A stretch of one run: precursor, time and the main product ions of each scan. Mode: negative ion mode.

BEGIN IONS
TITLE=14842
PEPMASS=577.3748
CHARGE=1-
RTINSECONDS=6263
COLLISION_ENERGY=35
561.4319 24
504.4694 437
503.4538 999
486.4427 240
485.4406 553
418.4942 53
417.4569 103
175.0554 31
END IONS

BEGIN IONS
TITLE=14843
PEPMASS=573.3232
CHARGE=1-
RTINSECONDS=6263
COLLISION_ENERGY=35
519.4550 999
END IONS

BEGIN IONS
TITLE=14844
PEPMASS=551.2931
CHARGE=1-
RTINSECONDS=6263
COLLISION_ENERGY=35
536.7098 150
535.3331 650
534.6202 103
517.5594 999
515.5144 232
509.2897 173
508.3564 205
493.5220 120
491.5634 102
485.3083 98
480.4835 119
475.3473 138
471.4332 97
417.7193 123
365.3895 385
363.3276 899
361.3113 142
333.3245 149
END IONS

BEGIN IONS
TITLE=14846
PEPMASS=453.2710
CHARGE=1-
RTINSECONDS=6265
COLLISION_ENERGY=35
434.9476 49
407.3715 999
END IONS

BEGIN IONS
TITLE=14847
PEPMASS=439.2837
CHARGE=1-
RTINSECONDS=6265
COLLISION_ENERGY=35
421.3230 910
411.1140 62
409.9704 184
403.1362 63
395.4560 999
393.4129 221
385.3221 100
383.7426 93
382.1688 45
379.1172 56
377.7086 136
354.8870 46
345.2027 41
313.3138 41
285.1080 44
231.2197 37
195.0617 57
182.9637 108
END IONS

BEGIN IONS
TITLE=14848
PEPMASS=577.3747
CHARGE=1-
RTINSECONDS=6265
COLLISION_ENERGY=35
561.4798 23
504.4473 433
503.4408 999
486.4240 248
485.4564 528
418.5107 41
417.4566 138
175.0291 35
END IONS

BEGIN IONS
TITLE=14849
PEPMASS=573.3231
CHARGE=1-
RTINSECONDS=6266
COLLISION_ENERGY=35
555.4462 24
519.4393 999
END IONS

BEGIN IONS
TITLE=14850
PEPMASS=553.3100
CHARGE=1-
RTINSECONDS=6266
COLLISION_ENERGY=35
535.5866 782
534.8973 322
517.4453 999
509.1998 373
508.2872 178
507.3497 370
479.5114 301
473.5681 302
418.3192 240
365.3941 251
363.3760 879
321.2250 218
313.0585 222
305.2704 144
298.0456 205
297.0920 153
277.2057 132
214.0748 200
END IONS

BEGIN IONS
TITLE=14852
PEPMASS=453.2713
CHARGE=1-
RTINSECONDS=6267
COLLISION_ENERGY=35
435.0374 42
407.3529 999
301.3159 28
END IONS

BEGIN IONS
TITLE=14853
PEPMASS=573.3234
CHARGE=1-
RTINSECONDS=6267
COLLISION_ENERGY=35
555.6337 50
519.5374 999
END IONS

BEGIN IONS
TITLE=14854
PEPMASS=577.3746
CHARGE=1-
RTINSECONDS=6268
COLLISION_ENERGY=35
563.4022 38
561.4619 43
535.3343 30
504.4644 770
503.4745 999
486.5291 427
485.4366 633
417.4772 118
325.2065 29
174.9937 39
END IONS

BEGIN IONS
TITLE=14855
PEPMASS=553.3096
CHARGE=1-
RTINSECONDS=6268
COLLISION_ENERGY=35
538.3467 66
537.5756 124
536.4225 96
535.3401 999
517.4647 979
509.5512 184
508.4286 469
507.2971 207
489.4329 137
479.4090 178
467.8129 63
418.4896 203
374.8119 101
365.3456 150
363.3635 459
335.2567 96
293.1292 63
280.2981 63
END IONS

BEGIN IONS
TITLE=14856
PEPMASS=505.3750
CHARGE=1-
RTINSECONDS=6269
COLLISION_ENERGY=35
487.2788 40
477.3883 21
461.3386 136
459.4764 999
441.5149 40
355.6591 20
END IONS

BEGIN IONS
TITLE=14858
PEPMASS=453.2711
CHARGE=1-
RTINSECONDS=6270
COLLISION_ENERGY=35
435.1050 46
407.3485 999
301.2885 41
END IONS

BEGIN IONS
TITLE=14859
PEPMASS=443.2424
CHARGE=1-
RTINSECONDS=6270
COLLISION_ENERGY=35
428.2755 146
425.2964 337
424.4253 97
407.4087 643
399.2240 999
389.1964 92
387.3024 350
383.2721 79
381.2937 154
380.4204 169
369.2845 83
359.2592 77
357.3966 87
355.1105 80
335.2987 223
327.2455 107
293.1516 227
225.1572 76
END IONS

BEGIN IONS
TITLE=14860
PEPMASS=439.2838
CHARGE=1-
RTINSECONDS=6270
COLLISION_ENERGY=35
423.3829 977
422.6648 668
421.0627 408
405.3709 446
397.4140 999
396.4647 219
395.4386 315
394.2025 405
389.3615 196
385.4608 273
381.2323 494
378.7229 439
377.7704 235
373.4526 191
351.0269 214
347.1776 376
287.2903 202
225.0638 496
END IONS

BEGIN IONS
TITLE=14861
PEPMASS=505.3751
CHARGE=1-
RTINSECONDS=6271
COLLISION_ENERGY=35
500.4500 22
488.5553 23
487.4711 47
477.2470 31
461.2630 65
459.4676 999
449.2099 30
445.5215 22
END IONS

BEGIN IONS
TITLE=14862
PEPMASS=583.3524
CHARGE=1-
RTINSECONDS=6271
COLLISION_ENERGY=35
566.4467 504
565.4847 883
564.8683 999
556.0682 374
555.4549 996
547.5827 665
539.5803 805
537.4131 900
523.6453 596
509.1277 468
495.5838 465
463.1398 649
431.3384 675
395.4013 396
356.7027 630
331.1802 446
329.2352 533
297.2291 418
END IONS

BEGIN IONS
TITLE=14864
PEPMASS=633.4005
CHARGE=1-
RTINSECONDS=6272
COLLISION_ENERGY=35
615.3528 112
605.6291 29
597.3765 999
590.0714 23
589.3051 40
587.3223 48
579.3211 30
571.9191 35
224.7757 24
END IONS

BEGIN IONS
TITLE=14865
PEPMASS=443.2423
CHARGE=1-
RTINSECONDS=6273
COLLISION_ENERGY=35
428.3505 105
425.2179 754
415.2129 156
407.4750 999
399.4301 203
389.4507 241
387.3105 290
373.4340 102
371.1919 163
353.3023 654
349.4257 122
344.3967 89
337.2859 224
334.9899 343
327.2431 79
311.2622 116
151.0207 170
128.9748 85
END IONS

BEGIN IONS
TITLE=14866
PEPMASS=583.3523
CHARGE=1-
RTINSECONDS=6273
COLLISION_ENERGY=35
577.2767 959
567.5005 450
565.6882 999
555.6599 345
547.5715 562
545.5346 474
539.6122 393
537.2569 721
536.3879 639
529.5540 279
505.5099 324
497.4166 547
467.5532 298
441.2987 250
417.1478 297
389.8420 311
384.0320 260
287.1944 392
END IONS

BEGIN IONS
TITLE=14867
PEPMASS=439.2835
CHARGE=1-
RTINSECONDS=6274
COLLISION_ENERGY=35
423.3392 999
422.3546 277
413.0059 232
405.4362 326
403.1840 162
397.4367 627
394.3833 340
383.1017 114
381.3813 274
367.0542 110
361.4140 119
357.2272 140
355.8671 104
352.0675 108
347.4017 114
269.1331 184
258.9954 113
173.0021 118
END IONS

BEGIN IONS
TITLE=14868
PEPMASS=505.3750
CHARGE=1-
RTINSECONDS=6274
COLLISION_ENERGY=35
503.4598 295
488.4915 735
487.4984 999
475.5357 155
461.9631 131
461.1362 775
460.4683 363
447.4279 353
443.5138 349
441.4980 266
437.2952 453
417.1653 136
415.0217 159
400.9353 331
369.4391 353
335.0508 276
299.2478 182
233.1750 160
END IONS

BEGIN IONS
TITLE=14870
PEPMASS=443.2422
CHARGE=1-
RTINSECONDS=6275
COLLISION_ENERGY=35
425.3079 751
407.4792 999
401.4104 170
399.3750 806
398.4412 145
397.4720 139
387.1795 260
381.4654 114
369.2936 92
368.3031 111
359.4125 117
353.4311 232
340.0808 85
292.9639 80
289.0761 78
243.0448 106
233.2193 124
187.0636 92
END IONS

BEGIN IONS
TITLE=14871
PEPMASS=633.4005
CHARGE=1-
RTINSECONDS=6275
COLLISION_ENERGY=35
615.2527 67
597.5127 999
589.5723 60
586.9943 27
583.1792 21
579.4913 42
571.7574 26
549.2437 68
515.6561 25
505.7881 21
187.2412 28
END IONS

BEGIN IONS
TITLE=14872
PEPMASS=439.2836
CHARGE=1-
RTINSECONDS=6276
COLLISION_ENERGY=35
424.3118 121
423.2159 795
413.4050 73
405.4800 208
403.4299 166
397.2750 999
395.1374 369
384.3207 60
379.3847 230
369.3845 127
363.3522 69
361.6656 88
357.2307 118
312.0521 72
275.2073 82
256.8253 133
206.8549 165
143.9822 93
END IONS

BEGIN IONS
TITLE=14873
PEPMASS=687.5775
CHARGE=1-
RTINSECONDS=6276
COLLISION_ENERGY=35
670.2868 25
669.3425 64
643.4560 34
641.8057 999
619.0827 26
609.4966 21
465.3617 22
424.4252 27
420.0640 38
279.2992 51
256.1610 24
255.2831 24
END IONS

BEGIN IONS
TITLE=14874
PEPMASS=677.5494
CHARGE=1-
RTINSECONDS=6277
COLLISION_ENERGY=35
659.5956 999
645.3105 167
633.6125 619
631.1255 295
623.4943 134
613.1443 89
609.2012 73
607.1237 72
605.2237 70
601.4954 133
599.6689 78
593.1950 113
591.9125 165
551.6743 102
530.2374 86
509.2326 125
453.4417 95
438.4922 81
END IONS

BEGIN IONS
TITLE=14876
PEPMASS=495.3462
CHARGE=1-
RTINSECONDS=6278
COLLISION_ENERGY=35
480.5591 36
479.3912 65
478.5606 109
477.5418 300
476.5482 279
451.4605 106
450.2459 26
449.2718 39
433.6570 85
431.0407 999
403.3040 20
389.0072 33
354.3289 29
196.9183 26
END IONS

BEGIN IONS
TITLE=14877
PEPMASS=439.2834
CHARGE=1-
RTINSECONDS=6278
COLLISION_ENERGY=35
423.4148 554
422.7058 627
412.4076 100
405.6688 163
403.8277 82
397.4904 999
396.2149 96
395.2081 132
385.9118 267
379.4311 210
373.2669 94
357.1428 238
351.3918 349
340.3755 152
317.1480 141
271.1797 168
207.0469 81
149.1617 116
END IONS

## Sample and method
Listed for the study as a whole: Petroselinum crispum, blank sample
Mass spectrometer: LTQ-FT (Thermo Fisher Scientific)
Sample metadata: tissue: root; organism: Petroselinum crispum; treatment: cultivation shelf grown, 15N labeled; cultivar: Paramount
Study: LC-MS analysis of parsley
